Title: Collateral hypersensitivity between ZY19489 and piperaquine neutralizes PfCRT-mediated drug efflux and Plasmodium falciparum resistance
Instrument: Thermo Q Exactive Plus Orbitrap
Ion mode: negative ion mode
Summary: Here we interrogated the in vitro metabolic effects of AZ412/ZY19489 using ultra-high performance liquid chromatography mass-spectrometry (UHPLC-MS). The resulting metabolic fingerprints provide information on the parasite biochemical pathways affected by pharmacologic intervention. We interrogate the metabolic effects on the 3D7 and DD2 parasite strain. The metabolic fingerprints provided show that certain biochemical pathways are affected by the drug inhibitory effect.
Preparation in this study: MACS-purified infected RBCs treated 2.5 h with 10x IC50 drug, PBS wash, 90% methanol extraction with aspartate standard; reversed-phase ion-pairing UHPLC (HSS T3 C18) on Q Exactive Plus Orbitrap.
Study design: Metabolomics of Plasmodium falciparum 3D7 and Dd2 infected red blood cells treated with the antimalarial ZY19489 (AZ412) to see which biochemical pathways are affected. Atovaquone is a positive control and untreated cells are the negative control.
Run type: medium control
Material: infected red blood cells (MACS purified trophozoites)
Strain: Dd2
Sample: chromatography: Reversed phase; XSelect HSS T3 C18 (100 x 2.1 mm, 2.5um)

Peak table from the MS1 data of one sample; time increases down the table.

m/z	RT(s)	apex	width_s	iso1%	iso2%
467.386	1307	1.2e5	8	-	-
349.250	1307	1.1e5	5	-	-
418.293	1307	1.0e5	6	-	-
504.431	1307	9.1e4	7	-	-
458.361	1307	9.0e4	9	-	-
409.272	1307	8.4e4	7	-	-
515.362	1307	8.4e4	13	-	-
375.279	1307	8.2e4	8	-	-
313.239	1307	7.5e4	18	-	-
339.200	1308	4.8e5	7	20	-
271.228	1308	3.0e5	9	17	-
390.249	1308	1.5e5	5	-	-
537.426	1308	1.4e5	10	-	-
616.499	1308	9.0e4	4	-	-
366.227	1308	8.6e4	4	-	-
345.244	1308	7.7e4	4	-	-
516.443	1308	1.7e5	8	-	-
364.286	1308	1.6e5	9	-	-
334.239	1308	1.1e5	8	-	-
389.252	1308	7.1e4	4	-	-
425.340	1309	4.4e5	8	23	-
443.386	1309	4.2e5	9	26	-
397.380	1309	2.7e5	8	28	-
395.365	1309	2.3e5	7	28	-
460.376	1309	1.9e5	8	28	-
787.698	1309	1.2e5	8	47	-
561.447	1309	7.8e4	9	-	-
481.365	1310	1.0e5	9	-	-
489.278	1310	8.9e4	5	-	-
459.324	1310	8.5e4	9	-	-
487.356	1310	7.6e4	10	-	-
554.454	1310	8.7e4	8	-	-
420.277	1311	1.8e5	8	26	-
286.239	1311	3.3e5	6	19	-
468.362	1311	9.9e4	11	-	-
407.269	1311	9.8e4	8	-	-
541.459	1311	6.7e4	17	-	-
424.345	1312	4.2e5	7	26	-
459.336	1312	3.8e5	5	26	32
416.313	1312	3.3e5	6	28	-
417.334	1312	1.3e5	16	-	-
883.821	1312	8.2e4	4	49	-
487.262	1312	8.0e4	5	-	-
759.666	1313	5.7e5	6	52	13
806.737	1313	3.2e5	5	52	16
389.292	1313	2.3e5	9	22	-
877.771	1313	1.1e5	5	69	-
416.284	1313	9.1e4	9	-	-
561.407	1313	8.6e4	5	-	-
503.425	1313	6.6e4	6	-	-
560.411	1313	6.5e4	5	-	-
544.389	1313	6.3e4	6	-	-
525.368	1313	6.2e4	5	-	-
509.394	1313	5.7e5	7	28	-
533.415	1313	4.4e5	6	28	-
855.790	1313	3.0e5	5	52	16
532.419	1313	2.2e5	6	-	-
523.379	1313	2.2e5	6	28	-
357.313	1313	2.0e5	9	21	-
485.350	1313	1.8e5	8	28	31
540.439	1313	8.9e4	24	-	-
463.368	1313	8.8e4	8	-	-
516.394	1313	7.7e4	12	-	-
825.779	1313	6.6e4	5	-	-
317.251	1314	2.3e5	8	18	-
485.433	1314	1.5e5	17	31	-
441.406	1314	1.0e5	6	-	-
493.401	1314	7.9e4	9	-	-
510.428	1314	7.1e4	7	-	-
361.258	1314	6.3e4	8	-	-
470.397	1315	3.4e5	8	28	-
297.244	1315	1.4e5	6	-	-
473.396	1315	1.3e5	9	-	-
449.340	1315	1.3e5	8	35	-
487.376	1315	7.6e4	50	-	-
337.237	1315	7.2e4	9	-	-
587.509	1315	6.4e4	8	48	-
266.213	1316	1.9e5	7	17	-
373.271	1316	9.2e4	8	-	-
540.402	1316	7.7e4	13	-	-
338.271	1317	2.8e5	6	22	-
381.233	1317	2.1e5	5	19	-
449.352	1317	1.4e5	12	-	-
453.407	1317	7.1e4	6	-	-
525.391	1317	7.0e4	18	-	-
425.267	1317	1.2e5	5	-	-
429.370	1317	9.8e4	8	-	-
500.371	1317	9.2e4	12	-	-
452.339	1317	7.8e4	23	-	-
510.417	1317	6.2e4	8	-	-
272.224	1318	5.2e5	5	15	-
442.366	1318	1.4e5	6	26	-
478.318	1318	1.1e5	5	-	-
379.297	1318	1.1e5	7	-	-
339.291	1318	9.0e4	7	-	-
507.345	1320	1.1e5	7	32	-
499.340	1320	9.5e4	7	-	-
324.255	1320	1.0e5	7	-	-
474.397	1321	3.4e5	5	-	-
495.379	1321	3.1e5	7	23	-
